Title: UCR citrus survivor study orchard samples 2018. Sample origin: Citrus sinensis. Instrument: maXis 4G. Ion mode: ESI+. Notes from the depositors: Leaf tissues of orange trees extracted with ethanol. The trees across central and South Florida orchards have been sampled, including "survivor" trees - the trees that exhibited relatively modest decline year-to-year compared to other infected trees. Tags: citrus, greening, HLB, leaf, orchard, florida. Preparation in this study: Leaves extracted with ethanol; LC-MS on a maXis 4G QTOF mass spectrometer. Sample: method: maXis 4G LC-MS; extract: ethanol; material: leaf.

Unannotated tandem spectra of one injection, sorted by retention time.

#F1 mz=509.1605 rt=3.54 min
strong (>30%): 177.055 251.070 281.079 423.127 509.166
medium (5-30%): 162.056 165.090 167.081 207.066 219.068 246.074 252.063 259.048 265.089 269.078 273.060 282.082 289.052 299.089 300.096 424.130 507.221

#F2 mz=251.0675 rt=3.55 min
strong (>30%): 251.066
medium (5-30%): 116.985 133.101 214.047 232.183
weak (<5%): 105.028 111.087 114.970 121.100 135.930 171.076 175.044 178.139 181.064 193.168 195.054

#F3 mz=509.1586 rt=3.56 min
strong (>30%): 251.069 281.079
medium (5-30%): 167.069 177.056 191.067 259.092 265.083 269.080 280.138 282.082 299.090 377.654 507.223 509.161
weak (<5%): 132.087 173.120 266.085 267.107 307.108 378.158 423.135 482.657

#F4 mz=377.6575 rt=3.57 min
strong (>30%): 377.657
medium (5-30%): 354.654 362.653 368.654
weak (<5%): 207.069 271.100 277.108 291.118 292.117 293.131 302.135 311.141 313.146 339.149 340.654 345.149 354.151 355.148 355.660 360.147 369.153 370.660

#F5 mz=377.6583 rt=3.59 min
strong (>30%): 377.659
medium (5-30%): 354.656 362.653
weak (<5%): 167.069 167.114 189.056 219.085 232.102 257.078 279.152 294.117 302.134 313.141 326.139 340.147 340.655 346.652 354.148 355.160 359.656 363.153 369.148

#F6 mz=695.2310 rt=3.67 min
strong (>30%): 137.060 167.070 201.054 359.077 389.125 390.129 391.106
medium (5-30%): 151.075 176.071 207.067 213.053 214.058 219.066 351.119 353.104 365.105 367.114 369.132 515.161 533.188 693.178 695.226

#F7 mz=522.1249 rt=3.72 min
strong (>30%): 274.070 522.127
medium (5-30%): 231.054 256.133 265.083 275.074 281.076
weak (<5%): 103.055 121.100 145.049 145.102 175.074 181.046 225.090 230.046 232.057 243.099 245.119 259.093 267.105 459.278 478.135

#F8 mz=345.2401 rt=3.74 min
strong (>30%): 81.031 125.058 243.174 258.040 272.055 276.051 288.089 300.048 316.082 318.066 329.090 333.082 345.243
medium (5-30%): 82.035 105.036 183.113 216.059 230.094 244.063 250.097 259.046 302.058

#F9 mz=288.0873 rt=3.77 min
strong (>30%): 258.039 273.064 288.089
medium (5-30%): 184.038 211.076 229.088 230.044 230.091 231.047 233.109 274.068 275.079
weak (<5%): 131.085 155.082 160.039 161.095 165.063 167.072 175.037 235.065 245.064 248.062

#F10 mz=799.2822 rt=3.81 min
strong (>30%): 137.060 167.071 353.102 367.118 369.133
medium (5-30%): 151.075 177.054 193.085 201.056 207.065 213.056 315.124 319.094 335.093 337.107 351.121 355.122 356.122 409.130 515.170 533.182 534.179

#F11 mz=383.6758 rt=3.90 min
strong (>30%): 383.675
medium (5-30%): 368.671 374.667 375.171
weak (<5%): 107.048 151.119 177.100 218.097 257.082 264.103 295.108 304.131 313.139 326.161 340.160 341.166 352.155 360.671 361.173 369.168 369.674 370.175

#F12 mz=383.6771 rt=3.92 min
strong (>30%): 383.676
medium (5-30%): 130.065 313.144 323.095 374.669
weak (<5%): 124.055 215.032 219.079 246.084 257.078 277.080 306.089 310.089 327.138 340.161 355.123 361.169 365.674 368.666 370.175 375.168 381.240

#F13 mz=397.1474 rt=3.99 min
strong (>30%): 397.149
medium (5-30%): 325.126
weak (<5%): 98.974 121.101 133.103 147.046 166.049 191.101 194.003 199.978 207.067 217.056 218.067 253.105 274.072 280.131 288.147 299.130 326.129 338.652 377.240 382.140

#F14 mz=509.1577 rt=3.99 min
strong (>30%): 251.070 281.080 299.092
medium (5-30%): 165.091 167.104 185.118 207.066 209.079 265.086 267.097 269.081 280.105 280.133 282.084 283.093 300.095 303.101 507.224
weak (<5%): 138.062 145.046 229.090 448.269

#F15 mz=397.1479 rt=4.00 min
strong (>30%): 397.149
medium (5-30%): 325.125
weak (<5%): 123.011 127.113 147.045 173.132 226.963 229.118 242.082 251.037 278.078 291.064 298.175 307.066 312.710 339.119 349.063 354.051 357.115 359.946 379.196 395.217

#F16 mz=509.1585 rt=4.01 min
strong (>30%): 251.068 281.080 507.221
medium (5-30%): 133.093 147.030 151.075 165.095 167.073 177.061 185.116 219.075 252.073 263.097 265.084 269.078 281.134 282.085 283.091 299.090 301.099 506.202
weak (<5%): 367.101

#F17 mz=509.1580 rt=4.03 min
strong (>30%): 251.067 281.078 282.079
medium (5-30%): 121.062 127.037 137.060 165.091 193.061 252.074 265.085 269.079 270.083 299.090 463.223 507.220
weak (<5%): 85.026 102.066 105.031 197.094 259.097 265.155 309.302

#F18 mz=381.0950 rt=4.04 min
strong (>30%): 381.097
medium (5-30%): 257.075 313.143 314.149 348.062 366.071
weak (<5%): 116.063 173.134 187.101 203.027 211.076 238.076 299.097 303.039 304.051 309.079 310.091 310.661 311.074 360.095 367.077 379.235

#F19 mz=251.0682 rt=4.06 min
strong (>30%): 251.068
medium (5-30%): 84.044 119.087 120.082 135.045 153.077 156.141 171.059 171.113 195.053 206.082 232.076
weak (<5%): 191.086

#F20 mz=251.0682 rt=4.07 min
strong (>30%): 251.068
medium (5-30%): 195.064
weak (<5%): 99.081 107.953 109.103 132.052 141.015 151.110 159.114 181.156 205.086 209.085 210.080 219.012 223.059 232.146 235.087 239.091 249.118

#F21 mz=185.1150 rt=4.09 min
strong (>30%): 185.114
medium (5-30%): 81.069 107.084 124.086 125.962 131.051 138.100 143.024 152.030 161.036 163.113 167.111 169.088 171.044 179.048 181.957 182.066

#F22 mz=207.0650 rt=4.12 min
strong (>30%): 207.067
medium (5-30%): 84.952 103.055 107.051 119.051 121.066 122.033 132.023 137.096 139.075 146.041 147.047 149.059 164.052 183.008
weak (<5%): 172.042

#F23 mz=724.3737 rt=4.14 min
strong (>30%): 147.117 167.070 175.038 177.054 191.074 195.123 207.064 223.150 251.068 288.095 309.136 329.119 389.090 419.135 585.334 688.358 706.367 707.360
medium (5-30%): 137.058 147.045 179.073 369.130

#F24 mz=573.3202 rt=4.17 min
strong (>30%): 243.174 345.240
medium (5-30%): 81.031 125.057 183.100 207.107 242.013 242.086 244.181 245.175 261.186 283.094 323.189 327.160 345.191 346.247 349.141 411.118 424.155 555.116 571.240 571.338

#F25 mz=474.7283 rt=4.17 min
strong (>30%): 229.085 251.071 474.730
medium (5-30%): 133.029 149.060 173.097 175.045 189.054 227.064 230.087 245.118 246.119 269.079 371.145 451.722 452.240 459.725 460.205 460.728 465.720 466.226 472.199

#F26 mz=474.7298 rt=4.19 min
strong (>30%): 229.086 251.068 474.730
medium (5-30%): 175.035 230.090 243.104 245.118 269.085 293.077 459.720 460.730 465.724
weak (<5%): 137.059 177.053 213.054 219.098 241.103 354.653 366.183 461.238 466.228 467.734

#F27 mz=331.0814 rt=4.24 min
strong (>30%): 316.057 317.088 331.084
medium (5-30%): 115.052 137.066 138.061 167.070 229.086 242.048 245.044 248.042 249.106 259.049 260.057 272.054 274.084 287.073 292.070 301.032 302.066 319.086 329.134

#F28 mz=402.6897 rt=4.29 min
strong (>30%): 402.690
medium (5-30%): 130.065
weak (<5%): 132.071 170.059 171.114 184.090 247.109 289.028 324.654 331.156 338.162 339.076 339.157 340.679 344.658 353.170 353.673 354.180 360.183 380.181 388.697 389.195

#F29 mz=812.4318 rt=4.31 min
strong (>30%): 316.133 812.431
medium (5-30%): 115.090 137.057 174.055 175.040 177.057 200.103 207.065 243.141 249.111 288.136 301.067 325.108 332.164 333.167 387.172 401.217 425.696 429.219 500.257 514.316

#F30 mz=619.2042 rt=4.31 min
strong (>30%): 165.018 315.089 371.149
medium (5-30%): 137.061 151.076 166.024 175.038 181.053 213.167 221.081 273.065 297.077 303.089 316.092 372.157
weak (<5%): 183.030 237.099 274.065 327.098 540.003 563.139 617.253

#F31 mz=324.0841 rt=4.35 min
strong (>30%): 239.070 324.087
medium (5-30%): 111.077 163.153 211.078 213.053 217.046 227.071 241.046 253.088 255.063 259.097 271.096 281.076 282.087 284.190 285.112 297.111 309.060 322.102
weak (<5%): 229.048 309.099

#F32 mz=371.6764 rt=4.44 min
strong (>30%): 371.675
medium (5-30%): 225.055 271.055 286.076 314.077 326.660 327.652 342.080 345.066 349.668 360.083
weak (<5%): 213.054 230.114 262.108 280.135 317.069 335.659 340.652 341.160 350.170 359.076 362.676

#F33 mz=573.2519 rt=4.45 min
strong (>30%): 573.251
medium (5-30%): 345.241
weak (<5%): 81.029 93.072 99.039 119.084 125.057 137.060 163.146 183.065 183.102 207.063 229.084 243.173 327.156 343.135 344.136 346.247 349.140 415.119 429.204 501.227

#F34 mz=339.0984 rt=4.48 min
strong (>30%): 311.101 339.100
medium (5-30%): 105.034 207.061 239.051 240.062 265.101 282.070 296.085 312.104
weak (<5%): 94.065 177.065 193.078 266.082 269.108 293.085 295.071 297.086 324.125 324.164 331.123 337.062

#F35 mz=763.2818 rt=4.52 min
strong (>30%): 395.111
medium (5-30%): 365.064 396.116
weak (<5%): 109.028 127.038 161.058 165.091 315.086 380.086 393.216 411.220 455.210 515.229

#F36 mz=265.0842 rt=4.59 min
strong (>30%): 265.087
medium (5-30%): 81.071 107.048 113.060 114.069 131.048 140.076 141.019 147.031 159.037 160.037 177.054 185.132 186.083 187.096 189.013 197.087 211.132 212.150 231.112 235.095 247.099

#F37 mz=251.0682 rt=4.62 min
strong (>30%): 251.068
medium (5-30%): 107.049 125.099 146.963 149.062 160.044 165.125 173.101 190.092 195.068 207.098 217.117 224.081
weak (<5%): 171.033

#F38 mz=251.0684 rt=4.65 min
strong (>30%): 251.069
medium (5-30%): 113.059 121.025 123.115 168.111 195.105 206.114 224.980 245.069 245.124
weak (<5%): 152.901 183.081 195.066 218.967 233.160

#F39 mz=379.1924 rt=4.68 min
strong (>30%): 159.009
medium (5-30%): 95.011 379.190
weak (<5%): 160.012 161.008 257.078 313.144

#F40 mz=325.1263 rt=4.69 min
strong (>30%): 325.128
medium (5-30%): 239.070 271.097 285.115 297.110
weak (<5%): 165.071 197.095 199.042 199.076 203.033 205.050 211.076 213.053 239.115 241.049 251.082 253.083 255.066 259.091 286.115 312.137 323.144

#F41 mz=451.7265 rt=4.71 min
strong (>30%): 451.727
medium (5-30%): 402.206 437.728 438.234
weak (<5%): 210.103 226.088 229.088 296.135 315.146 315.671 343.181 345.666 346.167 350.657 352.670 353.175 381.186 388.204 388.696 389.195 402.706 409.703

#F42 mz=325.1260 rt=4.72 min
strong (>30%): 325.126
medium (5-30%): 213.056 239.070 241.042 256.067 271.100 282.080 285.111 286.115 297.112
weak (<5%): 153.072 175.041 211.079 213.095 215.068 229.045 240.079 242.052 243.071 255.063 259.101 297.086

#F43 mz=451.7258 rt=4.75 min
strong (>30%): 451.726
medium (5-30%): 437.728
weak (<5%): 225.096 228.115 296.136 315.144 316.170 332.167 338.156 345.662 352.676 353.178 365.186 388.196 402.207 402.713 410.194 412.122 416.211 438.232 438.726 443.222

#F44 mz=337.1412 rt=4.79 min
strong (>30%): 282.094 337.139
medium (5-30%): 215.082 237.094 264.089 273.086 283.096 285.098 291.099 294.104
weak (<5%): 149.095 158.107 161.061 186.065 199.078 220.099 251.080 268.093 274.094 281.110 284.089 284.124

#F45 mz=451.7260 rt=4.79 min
strong (>30%): 451.727
medium (5-30%): 388.195 402.209 437.728
weak (<5%): 140.069 169.066 197.027 236.983 253.138 276.121 283.143 301.144 304.156 310.142 345.667 346.174 353.177 381.191 402.709 420.706 438.225 438.719

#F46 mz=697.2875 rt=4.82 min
strong (>30%): 229.087 395.110 697.287
medium (5-30%): 120.079 134.097 146.059 178.086 206.079 230.088 270.112 279.149 293.127 309.124 325.153 325.730 329.149 365.063 369.147 396.114 474.202 653.301 654.308

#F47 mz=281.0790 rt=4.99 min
strong (>30%): 281.081
medium (5-30%): 84.962 117.058 131.050 149.025 156.079 160.084 160.898 162.136 163.153 180.083 188.989 206.092 216.037 219.107 221.111 223.036 233.004 250.044 254.149 269.073 279.234

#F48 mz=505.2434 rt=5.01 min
strong (>30%): 131.086 161.059 175.076 229.087 245.080 251.074 259.095 260.101 281.081 323.205 341.212 367.188 369.208 385.205 386.207 413.200 443.243 455.208 505.239
medium (5-30%): 245.153 246.084 285.118

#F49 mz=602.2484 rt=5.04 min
strong (>30%): 602.249
medium (5-30%): 177.054 242.046 265.157 310.106 338.102 339.107 345.239 488.176 514.148
weak (<5%): 178.057 243.171 267.051 268.062 270.039 280.061 282.074 308.054 324.122 346.239 484.102 515.155

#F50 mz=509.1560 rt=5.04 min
strong (>30%): 251.070 281.080
medium (5-30%): 205.052 265.083 267.099 269.079 282.082 283.090 299.089 300.093 491.140 507.185 509.158
weak (<5%): 209.225 229.052 252.069 266.083 273.074 281.021 426.266 485.186 506.266

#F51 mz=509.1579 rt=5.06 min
strong (>30%): 251.067 281.080
medium (5-30%): 165.091 252.070 254.080 265.085 267.101 280.134 282.083 283.093 298.071 299.089 363.680
weak (<5%): 155.065 207.063 243.050 251.291 261.107 268.869 271.082 300.075 386.126

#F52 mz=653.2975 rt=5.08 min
strong (>30%): 425.123
medium (5-30%): 120.079 146.060 281.167 293.128 395.074 410.101 426.124 427.135 474.207 653.302
weak (<5%): 121.084 134.095 147.061 223.084 325.156 396.078 417.183 428.138 475.208 635.290

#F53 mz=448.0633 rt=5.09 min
strong (>30%): 194.009 281.079
medium (5-30%): 165.978 195.013 196.004 282.080 448.067
weak (<5%): 88.076 136.021 166.980 283.076

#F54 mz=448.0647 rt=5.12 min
strong (>30%): 194.010 281.078 448.065
medium (5-30%): 88.076 145.103 153.063 195.010 268.137 379.219 426.139 431.264
weak (<5%): 137.022 229.114 236.040 243.103 259.087 276.032 283.075 327.020 394.126 417.116 432.672

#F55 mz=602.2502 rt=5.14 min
strong (>30%): 243.173 345.243 353.103 602.251
medium (5-30%): 81.033 107.086 125.057 147.116 153.015 177.057 229.090 244.177 258.071 274.069 279.115 280.130 310.110 349.146 484.652 488.172 600.255 600.688

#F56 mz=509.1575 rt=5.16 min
strong (>30%): 251.066 281.079
medium (5-30%): 229.088 245.120 265.082 282.081 299.085 300.095
weak (<5%): 178.025 193.123 207.116 243.101 252.061 256.059 265.252 268.187 269.080 300.703 304.067 351.246 365.068 400.164

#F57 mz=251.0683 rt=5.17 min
strong (>30%): 251.069
medium (5-30%): 222.088
weak (<5%): 97.099 125.067 128.998 135.125 157.016 161.847 182.991 195.065 200.121 204.079 205.125 206.080 210.077 213.082 219.183 220.024 230.057 235.174

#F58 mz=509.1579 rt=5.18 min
strong (>30%): 251.069 281.078
medium (5-30%): 219.102 265.086 267.100 282.082 299.089
weak (<5%): 158.033 191.051 229.087 252.076 258.091 260.107 265.058 267.067 269.086 279.197 300.093 351.223 373.663 382.180 478.109

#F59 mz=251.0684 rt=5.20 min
strong (>30%): 251.067
medium (5-30%): 113.060 117.066 119.023 159.071 161.092 165.056 169.013 172.013 173.132 179.051 194.014 196.041 209.081 232.091 243.063 243.096 247.795
weak (<5%): 223.205

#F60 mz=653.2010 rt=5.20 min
strong (>30%): 425.122
medium (5-30%): 395.076 396.077 410.100 426.127
weak (<5%): 411.104 427.125

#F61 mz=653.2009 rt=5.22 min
strong (>30%): 395.075 425.123
medium (5-30%): 396.079 410.099 426.124 427.125
weak (<5%): 411.097

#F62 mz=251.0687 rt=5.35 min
strong (>30%): 251.068
weak (<5%): 105.035 111.079 113.149 121.028 133.061 134.058 134.077 137.097 145.085 174.069 185.126 192.075 195.064 195.101 204.052 233.789 234.152 235.130 249.122

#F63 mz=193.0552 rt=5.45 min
strong (>30%): 143.025 152.028 161.032 170.042 178.026 179.043
medium (5-30%): 89.961 120.020 130.029 133.046 134.020 140.030 142.016 145.067 150.041 157.069 160.026 165.074 167.052 177.995 179.026 184.053
